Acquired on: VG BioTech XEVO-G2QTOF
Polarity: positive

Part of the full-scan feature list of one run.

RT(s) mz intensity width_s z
501 143.957 1.3e2 4 -
502 91.503 3.1e2 2 -
502 113.016 2.4e2 1 -
502 267.168 1.2e2 2 -
502 297.242 1.9e2 3 -
502 353.208 1.7e2 3 -
502 335.197 1.5e2 9 -
502 186.984 2.3e2 1 -
502 190.956 1.8e2 2 -
502 227.199 1.3e2 2 -
503 135.116 1.2e2 2 -
503 325.239 2.4e2 5 -
503 142.122 2.0e2 3 -
503 111.519 3.0e2 3 -
503 156.989 2.0e2 4 -
503 109.521 1.7e2 2 -
503 153.129 1.2e2 4 -
504 325.228 2.2e2 2 -
504 293.210 1.7e2 1 -
504 282.253 1.4e2 1 -
504 158.959 3.0e2 5 -
504 171.148 1.4e2 3 -
504 182.962 1.6e2 4 -
504 186.982 1.9e2 2 -
505 111.521 2.7e2 2 -
505 147.930 1.9e2 2 -
505 112.518 2.7e2 3 -
505 227.202 1.5e2 3 -
505 223.991 1.3e2 4 -
505 213.185 1.4e2 4 -
505 139.987 3.5e2 10 -
505 199.170 1.5e2 6 -
506 279.234 2.8e2 2 -
507 190.955 1.9e2 2 -
507 153.126 1.6e2 1 -
507 139.984 2.5e2 7 -
507 113.016 2.3e2 3 -
507 297.238 2.3e2 7 -
508 148.058 2.0e2 1 -
508 163.035 2.0e2 6 -
508 223.987 1.8e2 4 -
508 498.320 1.7e2 1 -
508 94.046 1.2e2 2 -
508 417.240 2.2e2 4 -
508 335.193 1.4e2 3 -
510 110.020 2.3e2 3 -
510 131.533 2.1e2 2 -
510 491.217 1.6e2 3 -
510 435.253 1.5e2 4 -
510 147.930 1.4e2 5 -
510 351.197 1.2e2 3 -
510 148.063 2.4e2 1 -
510 130.051 1.9e2 5 -
510 181.120 1.8e2 4 -
510 181.125 1.6e2 3 -
510 195.171 1.5e2 2 -
510 165.981 1.3e2 2 -
510 158.961 2.8e2 6 -
510 113.017 2.4e2 2 -
510 213.151 2.0e2 2 -
511 186.979 1.7e2 3 -
511 224.160 1.5e2 9 -
511 518.334 1.7e2 3 -
511 184.993 1.6e2 2 -
511 284.910 1.6e2 1 -
511 335.204 1.8e2 3 -
511 102.033 1.7e2 4 -
511 518.319 1.5e2 4 1
512 267.175 2.0e2 2 -
512 295.225 1.9e2 3 -
512 153.125 1.2e2 3 -
512 213.183 1.7e2 5 -
512 186.957 1.3e2 2 -
512 142.121 1.3e2 2 -
512 190.959 1.3e2 2 -
513 564.413 2.3e2 2 -
513 130.968 1.3e2 3 -
513 281.247 2.7e2 7 -
513 141.983 1.8e2 3 -
513 131.530 1.2e2 1 -
513 171.150 1.9e2 1 -
514 113.017 2.3e2 2 -
514 130.046 1.9e2 2 -
514 140.991 1.2e2 3 -
514 112.520 1.4e2 4 -
514 190.960 1.5e2 2 -
514 295.235 1.3e2 2 -
514 335.198 2.0e2 2 -
514 190.955 1.2e2 1 -
515 297.243 3.6e2 3 -
515 113.015 2.0e2 1 -
515 130.052 1.8e2 2 -
515 353.271 1.6e2 2 -
515 91.505 1.5e2 3 -
515 158.962 3.0e2 9 -
515 110.018 2.0e2 7 -
515 275.199 1.4e2 2 -
516 281.249 3.3e2 3 -
516 224.163 1.9e2 3 -
516 223.986 1.5e2 1 -
